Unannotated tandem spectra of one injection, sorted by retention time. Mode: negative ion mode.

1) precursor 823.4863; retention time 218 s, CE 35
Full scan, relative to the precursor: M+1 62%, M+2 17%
> 60 %	158.9745,100.9329
25–60 %	115.9200
5–25 %	577.6782,786.7273,777.5263,390.1460,725.5092,281.1754,367.1762,178.8481
≤ 5 %	110.9360,97.0900

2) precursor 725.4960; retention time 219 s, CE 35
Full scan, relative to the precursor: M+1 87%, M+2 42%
> 60 %	689.5247,725.5017
25–60 %	432.3605,450.3712
5–25 %	480.3814,168.1145,425.2766,130.0874,186.1250
≤ 5 %	349.2857,199.1813,352.1940,243.1713,327.2094,653.6867,235.2771,320.0444,340.3944

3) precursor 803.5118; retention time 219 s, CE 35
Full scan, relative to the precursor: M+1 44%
> 60 %	112.9847
25–60 %	560.7278,365.7679,122.1263,112.1521,117.9394
5–25 %	96.8912

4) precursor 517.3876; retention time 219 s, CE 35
> 60 %	517.3879,112.9849
5–25 %	164.0461,413.3371,343.9340,416.2799,324.9247,265.1366,403.2045,157.1486,294.1353,180.8526,138.9885,125.8551

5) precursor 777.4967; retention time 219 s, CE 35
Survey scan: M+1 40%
> 60 %	112.9848
5–25 %	602.5045,663.5032,265.9497,503.3002,162.8759,408.2363,174.9739,127.0501,102.8635,114.9428,99.0580,85.9598,89.9736

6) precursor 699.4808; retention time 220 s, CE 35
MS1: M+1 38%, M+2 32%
> 60 %	663.5089,699.4855
25–60 %	438.3711,420.3606
5–25 %	468.3820,130.0874,411.2617,268.2652,186.1243
≤ 5 %	337.2856,298.2501,122.1188,168.1141,185.1652,116.0714,386.8762,572.3174,324.2264

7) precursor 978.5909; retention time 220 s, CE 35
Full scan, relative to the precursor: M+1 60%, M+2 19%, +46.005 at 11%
> 60 %	339.2171,527.1325,386.7252,128.8624,150.9654,152.8891,124.1503

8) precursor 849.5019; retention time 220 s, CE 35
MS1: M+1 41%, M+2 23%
> 60 %	158.9745
25–60 %	100.9330,115.9200
5–25 %	728.0503,441.8779,179.8192,165.9244,447.0847,182.2039,116.0002,100.9361,89.9702

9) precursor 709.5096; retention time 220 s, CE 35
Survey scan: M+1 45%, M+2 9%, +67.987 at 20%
> 60 %	664.5125
5–25 %	421.3641,439.3747,420.3608,438.3716,469.3848,186.1252,168.1142,130.0872
≤ 5 %	574.4517,411.2611,471.4078,362.0293,157.8832,698.3920,91.9608,633.4386,268.2636

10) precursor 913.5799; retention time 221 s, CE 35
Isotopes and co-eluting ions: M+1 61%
> 60 %	913.5793
5–25 %	257.1534,605.3824,223.0268,874.2350,387.3757
≤ 5 %	300.3388,300.7304,247.2933,160.1013,225.1887

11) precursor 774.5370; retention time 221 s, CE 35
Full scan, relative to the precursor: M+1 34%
> 60 %	689.5190
25–60 %	579.0715,462.9691,550.1276
5–25 %	488.6837,391.1930,635.0443,285.8318,337.9392,268.1702,100.9328,140.8466,122.1276,109.8853,88.0844

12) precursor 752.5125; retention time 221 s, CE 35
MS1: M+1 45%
> 60 %	752.5054
25–60 %	590.4526
5–25 %	716.5391,553.0024,689.5163,564.7555,184.1769,194.8362,129.9998,135.8540,96.9691,117.9790,108.9409,112.9183
≤ 5 %	95.0004

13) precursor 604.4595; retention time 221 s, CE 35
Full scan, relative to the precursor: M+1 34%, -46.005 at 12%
> 60 %	604.4586
25–60 %	350.2355
5–25 %	392.2469
≤ 5 %	231.8678,229.0382,153.8649,495.3472,530.5355,199.0672,334.7997,265.1129,306.1169,82.8727

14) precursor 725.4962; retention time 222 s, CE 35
> 60 %	689.5247,725.5016
5–25 %	432.3604,464.3872,446.3765,450.3718,494.3975,480.3815,130.0874,168.1142,425.2759,630.9658
≤ 5 %	410.3651,186.1246,286.9245,98.9679

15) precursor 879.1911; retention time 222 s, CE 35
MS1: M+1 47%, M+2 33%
> 60 %	175.1842,153.0448,223.0269,457.2897,270.2855,343.0796,158.8485,137.8418
25–60 %	110.0183

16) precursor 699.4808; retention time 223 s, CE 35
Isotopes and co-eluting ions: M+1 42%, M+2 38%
> 60 %	663.5096,699.4858
25–60 %	438.3714,420.3605
5–25 %	468.3806,411.2615,186.1250,130.0870,432.4245,295.2081,192.1608,451.5543,493.2115,608.1423,365.9594,274.3074
≤ 5 %	134.0301,81.9181

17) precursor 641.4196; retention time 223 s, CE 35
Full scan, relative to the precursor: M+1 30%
> 60 %	641.4200,307.2030
25–60 %	78.9585,333.2093,463.2724
5–25 %	505.3192,595.3675,351.2200,122.0580,174.9544,498.5281,579.1995,297.7073,195.8157,111.9962,293.1868,159.8249,92.0569

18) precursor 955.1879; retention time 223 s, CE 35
> 60 %	223.0274,380.3363,901.1547,357.1738,840.5182,529.2983,147.9796
25–60 %	150.8196,119.8534,108.9102,102.8676

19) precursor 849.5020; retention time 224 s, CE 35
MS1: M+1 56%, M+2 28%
> 60 %	158.9745,100.9329
25–60 %	115.9201
5–25 %	358.1841,373.9008,450.8436,394.1724,150.9140,172.8030,131.1677,121.9750,91.0243

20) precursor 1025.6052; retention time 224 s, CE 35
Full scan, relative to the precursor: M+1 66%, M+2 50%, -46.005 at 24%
> 60 %	989.6286
25–60 %	945.6021
5–25 %	677.3281,418.2072,536.2498,1025.6047
≤ 5 %	721.3533,214.1183,927.5859,203.0811,599.7875,172.1084,971.6119,404.4753,201.9364,139.8684,264.9846,131.9736

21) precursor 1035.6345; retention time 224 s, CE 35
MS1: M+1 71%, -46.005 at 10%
> 60 %	989.6277
25–60 %	945.6027
5–25 %	418.2076,536.2521,206.9032,683.8234,559.7787,833.2484,552.4429,234.1992,248.0299,149.0996,140.8475
≤ 5 %	114.0188,104.0479

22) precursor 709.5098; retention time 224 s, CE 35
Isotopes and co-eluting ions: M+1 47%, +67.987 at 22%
> 60 %	574.4532
25–60 %	664.5126
5–25 %	439.3756,420.3605,398.7663,527.6915,185.2262,421.3652,118.9600,101.8867,667.4565,146.0276,151.1967,613.6875,630.8025,469.3850
≤ 5 %	348.0913,204.2145

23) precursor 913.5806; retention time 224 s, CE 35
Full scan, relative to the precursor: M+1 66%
> 60 %	913.5776
25–60 %	867.5897
5–25 %	605.3867,478.8840,233.8344,851.3789,325.9339,249.7967,203.0160,159.1875

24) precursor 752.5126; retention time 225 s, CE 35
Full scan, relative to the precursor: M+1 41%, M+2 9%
> 60 %	752.5085
25–60 %	590.4523
5–25 %	716.5388,315.9067,562.5566,142.9396,177.7919,237.0081,104.0011,96.9187,97.0704

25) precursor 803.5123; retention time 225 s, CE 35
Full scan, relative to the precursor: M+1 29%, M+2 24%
> 60 %	112.9848
5–25 %	493.0027,765.2493,395.7200,474.5092,473.5237,273.2510,277.1703,172.7899,161.1877,207.9888,156.1389,108.9892,108.1393,93.0144

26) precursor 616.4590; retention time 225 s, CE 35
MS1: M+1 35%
> 60 %	350.2355,616.4591
25–60 %	480.2954
5–25 %	570.3449
≤ 5 %	462.2853,375.2379,554.3159

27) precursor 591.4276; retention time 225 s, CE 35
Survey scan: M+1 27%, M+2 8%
> 60 %	257.2111
25–60 %	591.4304
5–25 %	211.2056,333.2093
≤ 5 %	253.1211,112.9850,522.3950,235.2396,312.0102,136.9146

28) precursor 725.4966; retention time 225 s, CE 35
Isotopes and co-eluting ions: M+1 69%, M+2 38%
> 60 %	689.5248,725.5020
25–60 %	446.3764,464.3869
5–25 %	635.4764,168.1144,494.3972,450.3717,291.0015,286.1796,88.8649,340.3742,531.6721,354.8910,203.1688

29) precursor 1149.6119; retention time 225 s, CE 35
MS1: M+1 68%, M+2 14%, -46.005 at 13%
> 60 %	158.9744
25–60 %	115.9200,324.8875,351.4146,241.9361,428.3695,430.8279,631.5779,182.9219,181.8373
5–25 %	227.8074,119.9018,150.0029,123.9662,113.9809,115.1143

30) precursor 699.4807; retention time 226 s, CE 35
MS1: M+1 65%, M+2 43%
> 60 %	663.5090
25–60 %	699.4863,420.3591
5–25 %	438.3712,85.9981,179.9840,545.0021,457.2008,114.0730,146.1825

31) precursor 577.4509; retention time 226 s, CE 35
> 60 %	577.4531
5–25 %	531.4874,559.4744,515.4814
≤ 5 %	513.4777,435.4641

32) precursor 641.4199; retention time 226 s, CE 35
> 60 %	641.4198,307.2030
25–60 %	78.9585
5–25 %	333.2089,595.3695,505.3191,463.2718,293.1864,351.2201,143.1755,196.1087
≤ 5 %	244.9861,211.1591,425.3729,236.1240,122.9501

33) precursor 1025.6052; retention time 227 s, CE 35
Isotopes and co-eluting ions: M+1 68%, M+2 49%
> 60 %	989.6284
25–60 %	945.6024
5–25 %	418.2072,677.3268,536.2491
≤ 5 %	1025.6057,721.3541,927.5933,214.1187,109.9617,668.4698,203.0811,563.2342,172.1079

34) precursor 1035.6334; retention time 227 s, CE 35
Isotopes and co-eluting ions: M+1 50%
> 60 %	989.6277
25–60 %	945.6023
5–25 %	418.2091,959.6161,677.3271,781.9886
≤ 5 %	915.5917,525.4788,381.3515,692.5476,337.8233,462.4154,601.9922,347.9199,232.9588,183.2077,175.7947,173.9931

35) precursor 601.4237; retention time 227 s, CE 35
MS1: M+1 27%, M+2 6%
> 60 %	601.4241
≤ 5 %	583.4146,388.2233,530.6562,163.8998,299.2917,505.9006

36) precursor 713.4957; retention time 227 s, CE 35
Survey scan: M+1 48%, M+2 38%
> 60 %	677.5248,713.5010
25–60 %	420.3607,438.3713
5–25 %	468.3830,337.2858,168.1144,186.9048,221.1540,137.8405,113.9475,128.9801,243.8431,425.2787,247.7751,130.0874
≤ 5 %	298.2654

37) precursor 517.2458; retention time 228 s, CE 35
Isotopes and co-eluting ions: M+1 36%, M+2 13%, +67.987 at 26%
> 60 %	259.0815,471.2408
5–25 %	277.0918,112.9850,312.8741
≤ 5 %	136.9194,244.8859,79.1122,176.8991,310.3526,82.9887,227.8135

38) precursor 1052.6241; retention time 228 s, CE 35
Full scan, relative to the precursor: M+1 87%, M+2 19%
> 60 %	1016.6469,989.6270
25–60 %	972.6179,945.6029
5–25 %	418.2069,284.1392,700.5994,635.7725,232.1071,777.2284,710.9940,212.8626,192.9631

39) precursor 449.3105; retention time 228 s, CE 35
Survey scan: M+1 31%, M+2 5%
> 60 %	383.3511
25–60 %	407.3516,337.3454,139.0760
5–25 %	127.0393,83.0496,341.3047,248.2797,148.8106,78.0589,87.0843

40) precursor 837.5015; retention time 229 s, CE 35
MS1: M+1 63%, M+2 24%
> 60 %	158.9743,100.9328
25–60 %	115.9199
5–25 %	790.3079,823.5894,646.6601,506.3507,278.3041,341.9843,142.1885,110.9129

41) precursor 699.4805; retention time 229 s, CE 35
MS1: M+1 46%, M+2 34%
> 60 %	663.5036
25–60 %	699.4799,452.3839,434.3733
5–25 %	482.3951,397.2431,351.3002,186.1241
≤ 5 %	116.0715,420.3568,438.3683,350.6896,168.1136,594.2914,178.9009,316.7587,181.0980,324.3098

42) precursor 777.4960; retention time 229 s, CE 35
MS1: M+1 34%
> 60 %	112.9849
5–25 %	511.3416,392.7473,729.6544,316.9008,179.8417,122.0254,109.0549,88.0051,95.1014

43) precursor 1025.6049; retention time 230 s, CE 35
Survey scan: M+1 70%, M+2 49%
> 60 %	989.6279
25–60 %	945.6019
5–25 %	677.3306,418.2070,536.2497,927.5914
≤ 5 %	1025.5961,349.9352,260.0757,204.8430,336.2385,206.8629,228.1897,223.1898,176.9497,121.0977,133.8913

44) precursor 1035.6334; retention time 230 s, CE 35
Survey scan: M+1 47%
> 60 %	989.6267
25–60 %	945.6024
5–25 %	364.2710,768.7354,876.3481,244.0577,242.8666,151.1193,289.0218,132.9879,144.9339,142.1884,114.8593,145.0784,122.0609

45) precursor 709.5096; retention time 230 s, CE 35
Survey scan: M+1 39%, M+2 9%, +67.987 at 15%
> 60 %	663.5093
25–60 %	452.3871,434.3763
5–25 %	482.3980,116.0718,397.2466,186.1252,168.1145
≤ 5 %	351.3024,282.2809,663.4435,284.2348,215.1405,663.4109

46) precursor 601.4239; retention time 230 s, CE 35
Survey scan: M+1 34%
> 60 %	601.4238
≤ 5 %	583.4143,520.2044,321.0059,486.9955,112.1091,266.2947,295.1779,93.0244,217.9214,289.2912,303.9716,244.2246

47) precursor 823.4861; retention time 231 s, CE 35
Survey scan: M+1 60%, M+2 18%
> 60 %	158.9746,100.9329
25–60 %	115.9200
5–25 %	619.4797
≤ 5 %	618.4749,116.9277,99.9253,733.9165,267.3142,213.0242,265.0471,170.8747

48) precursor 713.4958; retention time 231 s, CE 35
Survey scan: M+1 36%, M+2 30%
> 60 %	677.5252,713.5024
25–60 %	438.3716,420.3612
5–25 %	468.3821,130.0873,186.1250,509.3591,630.4992,112.9855,121.9826,700.4739,243.0194

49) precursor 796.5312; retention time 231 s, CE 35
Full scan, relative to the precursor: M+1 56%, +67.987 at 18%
> 60 %	796.5303
25–60 %	634.4783
5–25 %	96.9689
≤ 5 %	618.4759,667.6432,306.9489,383.4032,376.8360,229.7392,374.7302,276.2317,266.8917,315.8797,301.7640,265.0653,177.9253,207.1197,114.0413

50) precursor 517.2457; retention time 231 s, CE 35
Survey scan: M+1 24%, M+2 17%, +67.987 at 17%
> 60 %	259.0815,471.2406
25–60 %	112.9849
5–25 %	277.0916,204.1291,71.9499,119.9125

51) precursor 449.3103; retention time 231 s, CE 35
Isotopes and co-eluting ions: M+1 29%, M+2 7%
> 60 %	383.3514
25–60 %	337.3467,407.3505
5–25 %	139.0759,397.4202,249.7756,184.0133,163.0234,77.9424,109.8649

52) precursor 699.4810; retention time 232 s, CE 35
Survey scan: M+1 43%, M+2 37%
> 60 %	663.5093
25–60 %	699.4861,452.3871,434.3764
5–25 %	482.3979,116.0718,397.2464,168.1145
≤ 5 %	186.1251,282.2809,351.3025,284.2350,215.1404,663.4434,171.1506,663.4106

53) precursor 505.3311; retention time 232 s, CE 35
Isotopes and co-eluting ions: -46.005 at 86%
> 60 %	459.3248
5–25 %	122.0203,389.6791,455.4046,421.7829,350.1547,146.8102

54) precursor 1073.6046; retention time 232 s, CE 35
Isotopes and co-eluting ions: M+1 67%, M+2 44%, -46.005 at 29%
> 60 %	1037.6274
25–60 %	993.6016
5–25 %	536.2502,725.3252,203.0818,466.2058,737.0515,1048.6447
≤ 5 %	568.8500,386.1822,186.8665,457.2108,140.0714,145.8976,186.2401,112.8541,147.0279,128.8283

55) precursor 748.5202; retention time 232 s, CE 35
> 60 %	663.5034
25–60 %	434.3727,452.3836
5–25 %	482.3937,397.2434,116.0708,476.1979
≤ 5 %	168.1131,186.1236,282.2790,351.3001,181.0972,284.2318,617.9462,213.0170,363.6577,408.4479,377.8238

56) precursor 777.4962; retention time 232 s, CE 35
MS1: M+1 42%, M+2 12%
> 60 %	112.9849
5–25 %	663.5046
≤ 5 %	777.5001,666.6714,725.2729,383.4105,202.0125,148.1563,122.1074,298.2542,321.7441,132.1133,172.1669

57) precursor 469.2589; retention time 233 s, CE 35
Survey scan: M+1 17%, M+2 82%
> 60 %	333.0720
25–60 %	423.1202,112.9846,417.9583,258.2214,247.8373

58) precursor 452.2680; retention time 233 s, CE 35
> 60 %	384.3547
5–25 %	435.9286,230.0267,161.8932,294.0517,120.9465

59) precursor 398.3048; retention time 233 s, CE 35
> 60 %	398.3045
5–25 %	371.9416,87.8780,352.3000,307.1862,299.2005,386.6608,77.9115,66.9955,76.1008

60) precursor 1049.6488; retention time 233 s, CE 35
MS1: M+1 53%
> 60 %	1003.6417
25–60 %	959.6154
5–25 %	664.5098,908.2170,832.2068,387.9738,435.3773,273.0628,177.2190,190.0600,199.9715,151.1048,191.8264,169.1387,122.0485

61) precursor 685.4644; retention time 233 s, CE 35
> 60 %	649.4875,434.3741
25–60 %	302.9675,157.9543,122.0636,445.4405,193.2294

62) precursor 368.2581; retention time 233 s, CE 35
> 60 %	368.2581,324.0917
25–60 %	116.0499,224.0759,296.0971
5–25 %	199.0444,181.0340,183.0500,268.0656,210.0608,251.9976,122.1223,66.9483,254.0506,345.8259,94.0429,118.9298

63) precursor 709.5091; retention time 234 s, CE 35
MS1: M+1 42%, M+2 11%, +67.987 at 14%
> 60 %	663.5092
25–60 %	452.3870,434.3763
5–25 %	482.3980,116.0718,397.2466
≤ 5 %	168.1145,186.1251,351.3025,282.2805,663.4435,663.4104

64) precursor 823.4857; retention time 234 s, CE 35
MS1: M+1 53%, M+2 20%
> 60 %	158.9747,100.9330
25–60 %	115.9200
5–25 %	619.4792
≤ 5 %	99.9251,301.8050

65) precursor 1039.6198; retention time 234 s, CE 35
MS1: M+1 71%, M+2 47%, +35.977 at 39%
> 60 %	1003.6433
25–60 %	959.6162
5–25 %	418.2074,691.3438,550.2646
≤ 5 %	941.6067,735.3685,1039.6191,993.6117,1003.5227,339.9882,214.1177,753.4737,481.3612,164.0699,395.8231,795.7959,537.9073

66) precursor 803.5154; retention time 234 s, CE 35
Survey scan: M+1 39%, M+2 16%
> 60 %	139.0061
25–60 %	112.9849
5–25 %	593.6544,96.9595,173.0126,154.1336,122.0892,102.0320

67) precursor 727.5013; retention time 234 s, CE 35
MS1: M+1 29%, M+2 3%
> 60 %	727.5019,689.5242
25–60 %	691.5300,478.4037,460.3921,664.5115
5–25 %	116.0717,471.4298,719.5742,600.0176,703.6713,168.1145,434.3739,277.6974

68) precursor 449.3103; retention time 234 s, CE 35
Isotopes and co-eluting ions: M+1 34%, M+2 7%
> 60 %	383.3515
25–60 %	337.3460
5–25 %	287.7094,359.9172,122.0787,71.0186,177.8694

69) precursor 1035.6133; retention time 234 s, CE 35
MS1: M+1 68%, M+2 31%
> 60 %	989.6072
5–25 %	657.4361
≤ 5 %	697.3320,822.5134,365.1597,528.3788,554.2372,162.0549,860.5483,130.0613,425.1805,236.1025,109.9598

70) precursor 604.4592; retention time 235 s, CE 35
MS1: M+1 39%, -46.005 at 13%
> 60 %	604.4592
≤ 5 %	350.2358,333.2102,558.5063,292.2182,79.9364,508.2544,101.0652

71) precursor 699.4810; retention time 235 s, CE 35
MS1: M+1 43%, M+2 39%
> 60 %	663.5094,699.4863
25–60 %	452.3872,434.3765
5–25 %	482.3983,116.0719,397.2466,186.1251
≤ 5 %	168.1145,351.3029,282.2809,284.2351,663.4102,215.1405

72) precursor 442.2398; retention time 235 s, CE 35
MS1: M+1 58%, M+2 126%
> 60 %	122.1036,154.1133,180.9079,193.1535,226.2229,104.1254,289.7936

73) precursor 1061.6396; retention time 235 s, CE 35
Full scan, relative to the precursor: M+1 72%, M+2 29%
> 60 %	1015.6260
5–25 %	971.6149,683.4506,554.3939
≤ 5 %	554.2372,879.5679,977.4716,478.2520,691.1592,182.1794,130.0611,392.7650,181.8848,166.0278,122.1313,131.9919,146.1615,121.0707

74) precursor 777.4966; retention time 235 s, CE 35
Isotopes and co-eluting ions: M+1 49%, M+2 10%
> 60 %	112.9849
5–25 %	663.5027,777.5002
≤ 5 %	452.3849,186.1231,180.9313,202.1139,223.8829,275.2511,231.1424,140.1821,122.1129,108.8650,113.0067,104.8531,110.0517,102.0540

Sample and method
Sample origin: Homo sapiens
Acquired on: Obitrap ID-X Tribrid
Clinical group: deceased body donor
Method: HILIC, negative ESI, metabolomics
Time: 219 days post-mortem
Material: tibial bone
Decomposition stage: Skeletonised
Dataset: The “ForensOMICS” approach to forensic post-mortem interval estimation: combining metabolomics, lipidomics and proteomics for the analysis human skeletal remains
